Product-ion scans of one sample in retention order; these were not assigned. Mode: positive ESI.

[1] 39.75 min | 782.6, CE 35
SMALL, below 15%	665.8 / 441.6
LARGE, above 15% of base peak	724.5 / 765.5 / 723.4 / 502.5 / 503.6 / 642.5 / 520.6 / 740.5 / 600.7 / 749.6 / 739.7 / 598.5

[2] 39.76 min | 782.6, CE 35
SMALL, below 15%	641.5 / 725.5 / 503.4 / 546.5 / 504.6 / 672.6 / 741.7
LARGE, above 15% of base peak	643.5 / 724.6 / 766.6 / 642.8 / 502.4 / 765.7 / 387.3

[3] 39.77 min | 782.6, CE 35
SMALL, below 15%	598.2 / 739.8 / 683.6 / 641.1 / 721.3 / 732.1 / 648.5 / 377.3 / 295.6
LARGE, above 15% of base peak	722.5 / 723.5 / 502.3 / 599.5 / 520.4

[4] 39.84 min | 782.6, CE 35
SMALL, below 15%	598.7 / 385.4 / 599.6 / 684.6 / 737.7 / 516.6 / 693.9 / 517.5 / 763.9 / 470.2
LARGE, above 15% of base peak	722.4 / 723.6 / 502.5 / 520.4

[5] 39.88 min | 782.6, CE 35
SMALL, below 15%	516.4 / 599.5 / 520.5 / 683.6 / 641.8 / 641.1 / 526.0 / 577.5 / 478.7 / 597.3 / 598.5
LARGE, above 15% of base peak	722.4 / 723.5 / 502.5

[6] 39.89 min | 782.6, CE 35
LARGE, above 15% of base peak	643.5 / 724.4 / 741.6 / 387.3 / 520.4 / 502.5 / 739.8 / 766.1 / 725.6 / 740.5 / 521.5 / 644.9 / 503.5 / 763.1

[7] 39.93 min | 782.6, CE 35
LARGE, above 15% of base peak	643.6 / 724.4 / 503.4 / 520.4 / 725.5 / 741.4 / 521.5 / 504.5 / 765.9 / 642.5 / 739.5 / 502.3 / 387.5 / 615.7

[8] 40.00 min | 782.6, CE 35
SMALL, below 15%	739.9 / 575.5 / 652.0
LARGE, above 15% of base peak	643.5 / 724.4 / 725.4 / 504.7 / 766.3 / 503.4 / 686.7 / 387.2 / 521.4 / 520.4 / 741.4

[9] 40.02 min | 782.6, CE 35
SMALL, below 15%	642.4 / 651.3 / 693.1 / 709.6 / 451.5 / 521.6 / 502.5 / 685.7
LARGE, above 15% of base peak	724.5 / 723.6 / 765.4 / 520.4 / 503.5 / 600.5

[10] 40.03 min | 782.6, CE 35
SMALL, below 15%	387.2 / 522.4 / 521.5 / 739.4 / 741.6 / 725.5
LARGE, above 15% of base peak	643.6 / 724.5 / 766.5 / 504.5 / 502.6 / 520.5 / 600.7 / 503.5

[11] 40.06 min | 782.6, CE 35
LARGE, above 15% of base peak	643.3 / 502.3 / 724.5 / 643.9 / 741.4 / 740.5 / 504.5 / 725.6 / 766.6 / 520.5 / 521.6 / 387.2 / 723.4 / 642.2

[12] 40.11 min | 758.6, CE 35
SMALL, below 15%	666.4 / 697.6
LARGE, above 15% of base peak	615.5 / 617.5 / 616.6 / 614.6 / 618.4 / 613.6 / 496.3 / 739.4 / 621.8 / 502.5 / 738.6 / 699.0

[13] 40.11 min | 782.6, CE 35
SMALL, below 15%	721.3 / 738.4 / 683.7 / 597.5 / 634.6 / 520.0 / 764.1
LARGE, above 15% of base peak	722.5 / 723.4 / 502.5 / 520.6 / 599.4 / 641.4 / 598.4

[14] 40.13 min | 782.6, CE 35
SMALL, below 15%	522.4
LARGE, above 15% of base peak	643.7 / 724.5 / 741.5 / 642.9 / 503.5 / 502.5 / 766.3 / 725.5 / 504.6 / 520.7 / 387.3 / 600.6 / 620.1

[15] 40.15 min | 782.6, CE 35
SMALL, below 15%	765.2 / 643.7 / 461.3 / 641.3 / 740.6
LARGE, above 15% of base peak	724.5 / 503.5 / 521.6 / 520.6 / 642.6 / 502.4 / 723.4 / 334.8 / 600.2

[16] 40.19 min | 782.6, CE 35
SMALL, below 15%	600.7 / 765.4 / 544.5 / 737.5 / 481.4
LARGE, above 15% of base peak	724.4 / 723.5 / 520.5 / 503.6 / 521.5 / 642.4 / 502.4 / 600.0 / 739.4

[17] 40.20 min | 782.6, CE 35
SMALL, below 15%	739.4 / 725.6 / 387.5 / 386.9 / 521.5 / 319.5 / 461.3
LARGE, above 15% of base peak	643.5 / 724.6 / 502.5 / 642.3 / 504.4 / 520.4 / 741.4

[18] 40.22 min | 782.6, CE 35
SMALL, below 15%	599.5 / 684.7 / 763.7 / 597.9 / 423.7 / 543.1 / 638.6 / 577.8
LARGE, above 15% of base peak	722.6 / 723.5 / 502.5 / 722.0 / 520.5 / 641.5

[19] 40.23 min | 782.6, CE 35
SMALL, below 15%	522.5 / 504.5 / 724.6 / 741.1 / 641.5 / 503.6 / 699.4 / 646.2 / 528.2 / 502.5 / 686.9 / 524.4
LARGE, above 15% of base peak	643.6 / 766.8

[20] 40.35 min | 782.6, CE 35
SMALL, below 15%	684.7 / 598.6 / 527.2 / 636.6 / 385.2 / 526.2
LARGE, above 15% of base peak	722.4 / 723.4 / 502.5 / 520.5 / 641.6 / 599.7 / 721.3 / 683.7

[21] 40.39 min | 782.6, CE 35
SMALL, below 15%	521.3 / 600.5 / 390.7 / 740.4 / 728.7 / 643.7 / 737.5
LARGE, above 15% of base peak	724.4 / 502.4 / 503.6 / 765.3 / 642.7 / 723.4 / 520.4

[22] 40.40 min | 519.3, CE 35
LARGE, above 15% of base peak	184.1 / 185.1 / 501.4 / 500.4

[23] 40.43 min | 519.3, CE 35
LARGE, above 15% of base peak	184.1 / 185.1 / 501.4 / 500.4

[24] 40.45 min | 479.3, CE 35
SMALL, below 15%	338.4 / 461.3
LARGE, above 15% of base peak	337.3

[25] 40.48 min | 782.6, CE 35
SMALL, below 15%	598.6 / 641.5 / 599.6 / 735.4 / 597.7 / 764.3 / 631.6 / 456.2 / 708.1
LARGE, above 15% of base peak	722.4 / 723.4 / 520.5 / 502.4 / 721.6

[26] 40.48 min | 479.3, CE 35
SMALL, below 15%	338.4 / 461.4 / 419.2
LARGE, above 15% of base peak	337.4

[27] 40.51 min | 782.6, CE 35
SMALL, below 15%	763.7 / 721.9 / 598.4 / 519.8 / 738.5 / 683.4 / 491.7
LARGE, above 15% of base peak	722.5 / 723.4 / 502.6 / 599.6 / 520.4 / 641.4 / 764.7

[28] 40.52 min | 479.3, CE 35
SMALL, below 15%	338.4 / 461.4 / 419.3 / 460.8
LARGE, above 15% of base peak	337.3

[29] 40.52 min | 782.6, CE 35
LARGE, above 15% of base peak	724.4 / 723.7 / 722.9 / 642.5 / 503.5 / 765.5 / 520.6 / 521.3 / 502.4 / 598.8 / 740.2 / 600.5 / 738.5 / 429.9

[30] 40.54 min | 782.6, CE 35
SMALL, below 15%	683.7 / 764.7 / 640.0 / 578.4 / 470.1 / 287.4
LARGE, above 15% of base peak	722.5 / 723.5 / 502.5 / 599.6 / 520.6 / 641.5 / 721.5 / 598.5

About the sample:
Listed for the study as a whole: Medicago truncatula, blank sample
Instrument: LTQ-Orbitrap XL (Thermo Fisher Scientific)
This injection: cultivar: Jemalong A17; organism: Medicago truncatula; tissue: shoot
Study: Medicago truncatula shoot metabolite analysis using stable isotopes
